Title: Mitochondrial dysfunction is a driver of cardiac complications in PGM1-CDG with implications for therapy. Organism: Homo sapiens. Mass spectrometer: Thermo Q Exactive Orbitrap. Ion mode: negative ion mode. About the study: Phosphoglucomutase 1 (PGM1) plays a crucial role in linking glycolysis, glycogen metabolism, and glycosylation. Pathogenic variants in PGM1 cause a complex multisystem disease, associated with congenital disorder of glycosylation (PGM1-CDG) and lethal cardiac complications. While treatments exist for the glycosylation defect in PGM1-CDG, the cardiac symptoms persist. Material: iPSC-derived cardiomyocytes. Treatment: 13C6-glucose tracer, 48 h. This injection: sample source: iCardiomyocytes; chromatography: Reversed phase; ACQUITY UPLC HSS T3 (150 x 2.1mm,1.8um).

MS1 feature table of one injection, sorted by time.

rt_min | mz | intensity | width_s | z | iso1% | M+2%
21.50 | 326.197 | 6.9e5 | 26 | 1 | 17 | -
21.50 | 99.009 | 5.2e5 | 6 | - | - | -
21.54 | 116.929 | 8.2e6 | 12 | - | - | -
21.54 | 207.012 | 6.6e5 | 13 | - | - | -
21.55 | 157.087 | 1.4e7 | 10 | - | - | -
21.56 | 201.113 | 7.1e5 | 20 | - | - | -
21.57 | 99.009 | 4.7e5 | 3 | - | - | -
21.59 | 244.155 | 1.4e7 | 12 | 1 | 13 | 1
21.63 | 116.929 | 9.5e6 | 5 | - | - | -
21.64 | 147.030 | 8.5e5 | 3 | - | - | -
21.64 | 99.009 | 4.7e5 | 2 | - | - | -
21.66 | 214.109 | 1.1e6 | 36 | - | - | -
21.66 | 130.087 | 6.0e5 | 34 | - | - | -
21.68 | 147.030 | 8.8e5 | 10 | - | - | -
21.72 | 210.150 | 1.5e7 | 22 | 1 | 13 | 1
21.72 | 130.944 | 1.4e7 | 21 | - | - | -
21.72 | 116.929 | 1.1e7 | 6 | - | - | -
21.73 | 240.124 | 2.9e6 | 17 | 1 | 14 | -
21.73 | 252.124 | 5.6e5 | 26 | - | - | -
21.75 | 173.082 | 4.9e6 | 17 | 1 | 9 | -
21.75 | 286.166 | 1.9e6 | 24 | - | - | -
21.75 | 216.124 | 1.9e6 | 15 | 1 | 11 | -
21.79 | 271.155 | 1.0e6 | 21 | - | - | -
21.80 | 130.944 | 1.4e7 | 6 | - | - | -
21.80 | 184.098 | 9.5e6 | 15 | 1 | 10 | -
21.80 | 198.150 | 1.1e6 | 27 | - | - | -
21.84 | 204.124 | 5.7e5 | 104 | - | - | -
21.85 | 147.030 | 7.5e5 | 4 | - | - | -
21.88 | 130.944 | 1.4e7 | 5 | - | - | -
21.89 | 171.103 | 5.2e6 | 21 | 1 | 11 | -
21.89 | 200.129 | 2.6e6 | 35 | - | - | -
21.92 | 294.132 | 8.7e5 | 14 | 1 | 16 | -
21.93 | 128.108 | 3.2e6 | 17 | 1 | 7 | -
21.93 | 99.009 | 4.7e5 | 5 | - | - | -
21.94 | 240.070 | 7.6e5 | 13 | - | - | -
21.94 | 168.103 | 6.6e5 | 30 | - | - | -
21.96 | 218.140 | 7.8e6 | 180 | 1 | 11 | -
21.96 | 114.093 | 9.9e5 | 24 | - | - | -
21.96 | 422.204 | 4.9e5 | 16 | - | - | -
21.96 | 441.297 | 1.9e6 | 13 | 1 | 26 | -
21.97 | 130.944 | 1.6e7 | 7 | - | - | -
21.97 | 192.140 | 8.0e5 | 22 | 1 | 14 | -
21.98 | 198.114 | 2.2e6 | 38 | - | - | -
22.02 | 317.208 | 1.0e6 | 24 | - | - | -
22.02 | 316.176 | 6.8e5 | 28 | - | - | -
22.03 | 116.929 | 1.1e7 | 18 | - | - | -
22.03 | 119.035 | 4.9e6 | 438 | - | - | -
22.03 | 274.166 | 2.8e6 | 23 | 1 | 14 | -
22.03 | 264.137 | 9.5e5 | 19 | - | - | -
22.04 | 116.921 | 3.7e6 | 34 | - | - | -
22.04 | 147.030 | 8.4e5 | 10 | - | - | -
22.04 | 388.270 | 7.9e5 | 20 | 1 | 21 | -
22.04 | 574.120 | 6.8e5 | 13 | - | - | -
22.05 | 158.119 | 6.9e6 | 180 | 1 | 9 | -
22.05 | 230.140 | 5.3e5 | 56 | - | - | -
22.06 | 209.119 | 6.6e5 | 17 | - | - | -
22.07 | 573.117 | 2.8e6 | 13 | - | - | -
22.13 | 342.228 | 2.1e6 | 17 | 1 | 19 | -
22.15 | 223.145 | 1.3e6 | 25 | - | - | -
22.16 | 282.207 | 8.0e5 | 30 | - | - | -
22.19 | 147.030 | 8.0e5 | 13 | - | - | -
22.21 | 130.944 | 1.4e7 | 4 | - | - | -
22.21 | 240.124 | 3.6e6 | 29 | - | - | -
22.21 | 352.158 | 8.6e5 | 86 | - | - | -
22.22 | 325.249 | 1.6e6 | 19 | 1 | 19 | -
22.22 | 232.155 | 8.4e5 | 20 | - | - | -
22.23 | 174.114 | 2.8e6 | 16 | 1 | 9 | -
22.23 | 258.171 | 8.6e5 | 25 | - | - | -
22.24 | 272.187 | 1.4e7 | 18 | 1 | 15 | -
22.25 | 212.166 | 3.1e6 | 19 | - | - | -
22.25 | 256.155 | 1.2e6 | 31 | - | - | -
22.25 | 199.098 | 7.0e5 | 24 | - | - | -
22.25 | 100.077 | 6.7e5 | 34 | - | - | -
22.25 | 154.124 | 5.8e5 | 19 | - | - | -
22.26 | 185.082 | 2.3e6 | 16 | - | - | -
22.27 | 268.119 | 2.2e6 | 18 | 1 | 14 | -
22.30 | 286.239 | 4.9e6 | 24 | 1 | 17 | -
22.30 | 196.062 | 8.3e5 | 13 | - | - | -
22.31 | 529.423 | 5.7e5 | 28 | - | - | -
22.31 | 314.233 | 5.4e5 | 17 | - | - | -
22.32 | 147.030 | 7.4e5 | 6 | - | - | -
22.36 | 513.428 | 6.8e5 | 15 | 1 | 35 | -
22.38 | 154.088 | 3.8e6 | 16 | - | - | -
22.38 | 142.087 | 2.5e6 | 24 | 1 | 9 | -
22.38 | 224.129 | 1.8e6 | 87 | - | - | -
22.39 | 116.929 | 1.1e7 | 18 | - | - | -
22.39 | 125.061 | 2.6e6 | 43 | - | - | -
22.39 | 227.177 | 2.0e6 | 25 | - | - | -
22.39 | 353.280 | 6.5e5 | 17 | 1 | 24 | -
22.39 | 226.109 | 6.3e5 | 26 | - | - | -
22.39 | 510.330 | 5.5e5 | 19 | 1 | 23 | -
22.39 | 241.128 | 4.8e5 | 27 | - | - | -
22.40 | 307.112 | 1.6e6 | 12 | 1 | 17 | -
22.42 | 130.944 | 1.5e7 | 3 | - | - | -
22.42 | 168.990 | 1.5e6 | 11 | - | - | -
22.42 | 231.171 | 9.5e5 | 22 | 1 | 14 | -
22.43 | 201.125 | 1.5e6 | 16 | 1 | 11 | -
22.43 | 212.979 | 7.5e5 | 11 | - | - | -
22.48 | 274.130 | 5.4e5 | 30 | - | - | -
22.50 | 130.944 | 1.5e7 | 11 | - | - | -
